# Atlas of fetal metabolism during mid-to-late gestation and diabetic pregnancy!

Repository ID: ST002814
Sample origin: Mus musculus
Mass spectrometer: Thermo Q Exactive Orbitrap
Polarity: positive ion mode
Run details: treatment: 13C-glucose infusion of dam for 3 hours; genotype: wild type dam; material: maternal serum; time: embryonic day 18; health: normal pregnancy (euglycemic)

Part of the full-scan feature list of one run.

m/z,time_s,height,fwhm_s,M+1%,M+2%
171.171,265,1.3e4,19,-,-
204.043,268,2.9e5,25,11,-
204.162,268,1.1e5,37,-,-
342.310,268,1.0e5,47,31,-
399.017,268,8.7e4,44,-,-
204.080,268,8.4e4,16,-,-
341.155,268,7.6e4,22,-,-
233.041,268,6.4e4,25,-,-
192.065,268,5.3e4,25,-,-
423.181,268,4.7e4,141,-,-
200.175,268,4.4e4,19,-,-
445.163,268,4.4e4,69,-,-
610.104,268,3.4e4,40,-,-
267.133,268,2.6e4,37,-,-
206.066,268,2.3e4,95,-,-
243.073,268,1.8e4,19,-,-
121.056,271,1.5e5,19,-,-
231.073,271,1.3e5,31,-,-
121.107,271,1.2e5,13,-,-
117.139,271,1.1e5,25,-,-
121.075,271,7.8e4,28,-,-
121.076,271,7.4e4,37,-,-
144.083,271,7.3e4,37,-,-
168.076,271,7.3e4,37,-,-
514.310,271,6.8e4,43,-,-
455.186,271,6.2e4,19,-,-
145.049,271,5.5e4,50,-,-
176.065,271,5.2e4,25,-,-
439.184,271,4.7e4,25,-,-
508.129,271,4.7e4,25,-,-
420.178,271,3.3e4,25,-,-
219.097,271,3.2e4,53,-,-
250.079,271,3.2e4,22,-,-
360.067,271,3.1e4,47,-,-
122.080,271,2.9e4,16,-,-
768.395,271,2.3e4,28,-,-
161.091,271,2.0e4,43,-,-
194.097,271,2.0e4,25,-,-
145.108,271,1.9e4,28,-,-
122.069,274,1.7e5,40,16,-
102.066,274,1.6e5,37,-,-
204.103,274,1.3e5,22,-,-
204.135,274,1.3e5,37,-,-
204.138,274,8.9e4,25,-,-
132.110,274,7.5e4,50,-,-
261.120,274,7.2e4,47,-,-
152.070,274,3.5e4,40,-,-
197.053,274,2.6e4,31,-,-
277.094,274,2.3e4,37,-,-
132.074,274,2.2e4,25,-,-
251.053,274,2.0e4,28,-,-
204.094,277,2.5e5,15,-,-
205.120,277,1.3e5,34,-,-
132.092,277,1.2e5,22,-,-
121.036,277,1.1e5,19,-,-
85.028,277,1.1e5,34,-,-
118.080,277,9.3e4,22,-,-
121.059,277,7.9e4,25,-,-
132.124,277,7.5e4,37,-,-
430.153,277,5.4e4,31,-,-
121.062,277,3.5e4,25,-,-
121.078,277,2.8e4,28,-,-
121.091,277,2.3e4,37,-,-
247.047,277,2.2e4,19,-,-
413.140,277,1.9e4,19,-,-
202.118,280,2.6e5,40,11,-
132.108,280,1.4e5,44,-,-
121.108,280,1.2e5,31,-,-
306.164,280,4.7e4,34,-,-
205.205,280,4.2e4,25,-,-
144.148,280,3.9e4,22,-,-
101.071,280,3.6e4,191,-,-
748.270,280,3.4e4,44,-,-
120.077,280,3.1e4,47,-,-
121.081,280,3.0e4,19,-,-
469.179,280,2.8e4,15,-,-
241.079,280,2.8e4,22,-,-
154.083,280,2.7e4,22,-,-
444.268,280,2.5e4,44,-,-
190.082,280,2.3e4,31,-,-
371.216,280,2.0e4,25,-,-
152.127,280,1.7e4,31,-,-
370.232,283,2.5e5,47,22,-
133.099,283,1.8e5,47,-,-
121.057,283,1.3e5,34,-,-
132.111,283,1.1e5,44,-,-
204.143,283,1.1e5,31,-,-
118.095,283,8.4e4,19,-,-
204.107,283,7.7e4,34,-,-
118.050,283,7.0e4,28,-,-
121.067,283,6.9e4,31,-,-
118.078,283,6.8e4,28,-,-
312.110,283,6.7e4,40,-,-
204.165,283,6.2e4,28,-,-
174.112,283,5.3e4,50,-,-
263.195,283,4.2e4,40,-,-
334.091,283,4.0e4,28,-,-
319.053,283,3.9e4,25,-,-
107.967,283,3.8e4,28,-,-
133.088,283,3.6e4,50,-,-
201.195,283,2.8e4,19,-,-
176.139,283,2.8e4,22,-,-
231.144,283,2.7e4,19,-,-
106.086,283,2.5e4,138,-,-
193.154,283,2.5e4,22,-,-
515.314,283,2.3e4,37,-,-
86.118,283,2.3e4,37,-,-
262.128,283,2.3e4,40,-,-
302.206,283,2.0e4,44,-,-
118.083,286,2.2e5,16,-,-
133.133,286,1.4e5,25,-,-
204.082,286,1.1e5,31,-,-
209.068,286,8.4e4,53,-,-
204.100,286,6.7e4,28,-,-
186.112,286,6.6e4,50,-,-
164.091,286,5.2e4,74,-,-
121.053,286,3.2e4,22,-,-
86.088,286,2.5e4,31,-,-
325.142,286,1.7e4,95,-,-
118.082,290,2.6e5,28,-,-
132.140,290,2.5e5,13,-,-
320.180,290,2.5e5,25,28,13
150.037,290,1.6e5,37,-,-
150.076,290,1.4e5,13,-,-
121.037,290,1.2e5,37,-,-
150.106,290,8.9e4,16,-,-
747.269,290,7.5e4,44,-,-
172.040,290,7.0e4,13,-,-
118.076,290,6.9e4,16,-,-
235.164,290,3.0e4,13,-,-
122.060,290,2.6e4,22,-,-
398.021,290,2.5e4,40,-,-
86.105,290,2.1e4,40,-,-
328.160,290,2.0e4,16,-,-
252.047,290,1.6e4,50,-,-
211.068,293,2.7e5,28,25,13
361.144,293,1.8e5,40,13,-
104.053,293,1.6e5,34,-,-
150.010,293,1.6e5,31,-,-
150.051,293,1.1e5,19,-,-
338.136,293,1.0e5,25,28,-
388.188,293,4.7e4,22,-,-
227.042,293,4.5e4,25,-,-
150.083,293,4.1e4,31,-,-
150.045,293,2.6e4,19,-,-
187.107,293,2.2e4,25,-,-
86.088,293,2.0e4,25,-,-
194.022,293,1.7e4,19,-,-
118.102,296,2.7e5,19,9,-
118.090,296,2.2e5,22,-,-
151.057,296,1.0e5,37,-,-
130.050,296,8.5e4,49,-,-
118.104,296,7.7e4,28,-,-
118.093,296,6.2e4,19,-,-
151.055,296,5.4e4,28,-,-
172.060,296,4.1e4,46,-,-
765.223,296,3.1e4,22,-,-
131.089,296,2.4e4,28,-,-
425.299,296,1.9e4,22,-,-
84.081,296,1.7e4,40,-,-
316.174,296,1.3e4,16,-,-
150.009,299,1.7e5,22,-,-
205.020,299,1.7e5,25,-,-
150.039,299,1.6e5,19,-,-
150.079,299,1.6e5,15,-,-
118.068,299,1.4e5,28,-,-
280.138,299,1.0e5,50,27,-
150.052,299,9.5e4,25,-,-
150.064,299,9.4e4,43,-,-
354.146,299,8.4e4,22,-,-
121.087,299,7.9e4,15,-,-
205.105,299,5.9e4,37,-,-
205.057,299,5.5e4,19,-,-
336.190,299,5.2e4,31,-,-
102.055,299,4.4e4,37,-,-
150.069,299,3.4e4,22,-,-
155.045,299,3.1e4,34,-,-
438.165,299,2.5e4,12,-,-
416.026,299,2.2e4,28,-,-
189.067,299,2.0e4,25,-,-
74.023,299,1.8e4,34,-,-
83.061,299,1.7e4,53,-,-
293.152,299,1.5e4,15,-,-
279.100,299,1.4e4,22,-,-
159.091,302,1.9e5,31,-,-
431.167,302,1.9e5,15,26,-
393.175,302,1.7e5,22,29,18
205.175,302,1.7e5,28,13,-
118.065,302,1.4e5,28,-,-
205.107,302,1.2e5,31,-,-
249.060,302,1.0e5,15,-,-
119.016,302,8.8e4,28,-,-
188.138,302,6.4e4,28,-,-
188.060,302,5.1e4,22,-,-
205.110,302,4.2e4,28,-,-
176.128,302,3.9e4,62,-,-
150.033,302,3.7e4,19,-,-
160.075,302,3.1e4,31,-,-
177.069,302,2.9e4,34,-,-
432.236,302,2.7e4,122,-,-
302.119,302,2.2e4,19,-,-
144.080,305,2.8e5,31,13,-
170.059,305,1.6e5,31,-,-
375.201,305,1.0e5,22,29,-
308.159,305,7.9e4,25,-,-
443.227,305,7.4e4,28,30,-
136.042,305,6.8e4,28,-,-
143.072,305,5.1e4,25,-,-
130.064,305,4.6e4,19,-,-
820.263,305,4.0e4,19,79,-
117.056,305,3.5e4,19,-,-
142.065,305,3.2e4,28,-,-
150.084,305,3.1e4,16,-,-
192.096,305,3.0e4,34,-,-
422.201,305,2.4e4,13,-,-
205.172,308,1.0e5,37,-,-
206.094,308,9.7e4,31,-,-
205.088,308,9.7e4,19,-,-
188.099,308,6.2e4,28,-,-
188.003,308,5.7e4,31,-,-
205.084,308,5.5e4,46,-,-
205.137,308,5.2e4,28,-,-
129.066,308,4.4e4,37,-,-
286.158,308,3.5e4,40,-,-
449.104,308,2.7e4,19,-,-
133.072,308,2.6e4,19,-,-
138.011,308,2.0e4,12,-,-
290.268,308,1.9e4,49,-,-
509.114,311,7.9e4,21,-,-
587.091,311,4.5e4,21,-,-
371.013,311,2.6e4,12,-,-
138.072,311,2.5e4,22,-,-
398.172,311,1.9e4,19,-,-
141.113,311,1.8e4,75,-,-
147.076,314,2.1e5,28,-,-
295.128,314,9.7e4,31,-,-
218.113,314,7.2e4,31,-,-
301.010,314,6.8e4,44,-,-
201.082,314,5.6e4,28,-,-
184.071,314,5.4e4,25,-,-
201.086,314,5.2e4,40,-,-
427.122,314,5.1e4,19,-,-
188.096,314,4.4e4,28,-,-
426.185,314,3.5e4,24,-,-
199.063,314,2.7e4,37,-,-
182.048,314,2.5e4,18,-,-
508.118,314,2.4e4,18,-,-
571.058,314,2.2e4,18,-,-
138.097,314,2.1e4,19,-,-
278.170,314,2.1e4,22,-,-
301.149,314,2.0e4,12,-,-
627.166,314,1.9e4,12,-,-
261.143,317,2.6e5,34,17,-
261.084,317,2.0e5,18,-,-
159.076,317,1.3e5,28,-,-
483.117,317,1.2e5,18,-,-
371.156,317,1.2e5,28,-,-
157.060,317,1.0e5,25,-,-
613.170,317,7.5e4,18,33,-
410.122,317,7.4e4,18,-,-
213.122,317,6.2e4,68,-,-
148.060,317,5.7e4,40,-,-
205.131,317,4.9e4,21,-,-
212.103,317,4.6e4,28,-,-
409.081,317,3.9e4,21,-,-
616.227,317,3.9e4,21,-,-
276.079,317,3.6e4,65,-,-
322.051,317,3.4e4,21,-,-
353.190,317,3.0e4,19,-,-
450.094,317,3.0e4,31,-,-
412.138,317,3.0e4,18,-,-
315.079,317,2.7e4,28,-,-
196.080,317,2.1e4,59,-,-
134.100,317,2.1e4,25,-,-
382.091,317,2.1e4,18,-,-
661.077,317,2.0e4,15,-,-
483.044,317,1.7e4,12,-,-
239.007,321,1.6e5,31,-,-
147.112,321,1.4e5,37,17,-
188.127,321,1.4e5,31,-,-
676.206,321,1.4e5,52,46,-
645.104,321,1.3e5,24,18,-
431.063,321,1.1e5,25,-,-
146.027,321,9.6e4,113,-,-
444.136,321,8.3e4,21,-,-
623.122,321,6.9e4,21,-,-
501.054,321,5.3e4,21,-,-
201.041,321,5.2e4,18,-,-
631.108,321,5.1e4,21,-,-
119.070,321,5.0e4,21,-,-
439.051,321,4.7e4,21,-,-
509.040,321,4.7e4,25,-,-
359.183,321,4.4e4,25,-,-
527.051,321,4.2e4,34,-,-
201.023,321,4.1e4,21,-,-
838.200,321,4.0e4,24,-,-
653.089,321,3.7e4,24,-,-
455.179,321,3.5e4,24,-,-
101.060,321,3.2e4,18,-,-
165.031,321,2.7e4,25,-,-
316.160,321,2.2e4,28,-,-
238.127,321,2.1e4,34,-,-
642.150,321,2.0e4,15,-,-
605.027,321,2.0e4,25,-,-
232.117,321,1.8e4,25,-,-
266.122,321,1.8e4,37,-,-
348.140,324,2.1e5,21,13,-
222.096,324,9.9e4,37,-,-
279.028,324,9.7e4,21,-,-
306.165,324,6.2e4,21,-,-
816.218,324,5.9e4,31,58,-
656.146,324,5.3e4,28,-,-
201.043,324,3.8e4,24,-,-
194.048,324,3.4e4,63,-,-
104.059,324,3.1e4,82,-,-
82.989,324,2.5e4,18,-,-
634.163,324,2.5e4,18,-,-
430.067,324,2.4e4,18,-,-
241.042,324,2.3e4,21,-,-
118.121,326,2.9e5,28,8,-
282.118,326,1.8e5,25,-,-
445.059,326,1.2e5,34,-,-
396.107,326,1.1e5,21,-,-
182.102,326,6.7e4,25,-,-
529.217,326,4.8e4,18,-,-
201.128,326,3.8e4,24,-,-
526.159,326,3.5e4,15,-,-
518.174,326,3.3e4,15,-,-
667.085,326,3.2e4,31,-,-
278.133,326,2.7e4,25,-,-
185.164,326,2.3e4,21,-,-
244.117,326,2.3e4,69,-,-
263.123,326,1.9e4,21,-,-
512.097,326,1.9e4,40,-,-
118.090,330,2.4e5,25,-,-
124.087,330,1.9e5,53,-,-
292.149,330,1.4e5,21,20,-
212.127,330,1.3e5,28,-,-
259.053,330,9.8e4,25,-,-
212.105,330,8.0e4,34,-,-
158.044,330,7.1e4,21,-,-
339.175,330,4.8e4,22,-,-
130.159,330,4.5e4,31,-,-
197.053,330,4.0e4,28,-,-
500.080,330,4.0e4,18,-,-
104.082,330,3.4e4,37,-,-
500.294,330,3.2e4,22,-,-
379.160,330,2.7e4,28,-,-
104.043,330,2.7e4,19,-,-
467.041,330,2.6e4,50,-,-
104.099,330,2.5e4,44,-,-
831.116,330,2.5e4,47,-,-
399.356,330,2.5e4,18,-,-
72.088,330,2.1e4,15,-,-
616.070,330,2.1e4,28,-,-
188.102,330,2.0e4,41,-,-
186.076,330,1.7e4,31,-,-
808.574,330,1.5e4,31,-,-
616.174,333,1.8e5,104,46,12
356.216,333,1.7e5,25,19,-
327.006,333,8.9e4,59,-,-
422.103,333,8.7e4,25,-,-
245.015,333,8.0e4,53,-,-
923.683,333,5.5e4,15,-,-
171.089,333,5.5e4,44,-,-
923.239,333,5.1e4,34,98,-
164.073,333,4.8e4,25,-,-
272.088,333,4.2e4,12,-,-
170.032,333,4.2e4,34,-,-
170.150,333,4.0e4,31,-,-
352.170,333,3.6e4,15,-,-
282.153,333,3.1e4,18,-,-
538.093,333,2.9e4,44,-,-
104.042,333,2.9e4,37,-,-
235.164,333,2.9e4,15,-,-
170.084,333,2.7e4,31,-,-
304.149,333,2.4e4,18,-,-
421.106,333,2.4e4,15,-,-
187.057,333,2.1e4,21,-,-
461.033,333,2.1e4,31,-,-
295.077,333,1.9e4,28,-,-
216.122,333,1.8e4,25,-,-
368.216,333,1.7e4,18,-,-
118.083,336,2.4e5,22,-,-
341.173,336,1.2e5,22,-,-
118.068,336,1.2e5,25,-,-
245.076,336,4.5e4,28,-,-
155.010,336,3.8e4,25,-,-
118.105,336,3.6e4,25,-,-
212.080,336,3.4e4,34,-,-
130.070,336,2.9e4,19,-,-
196.063,336,2.9e4,22,-,-
217.154,336,2.6e4,28,-,-
188.091,336,2.1e4,43,-,-
326.010,336,1.9e4,44,-,-
172.036,336,1.9e4,12,-,-
72.075,336,1.7e4,15,-,-
145.097,336,1.7e4,22,-,-
267.058,339,1.6e5,25,9,-
240.108,339,1.4e5,22,-,-
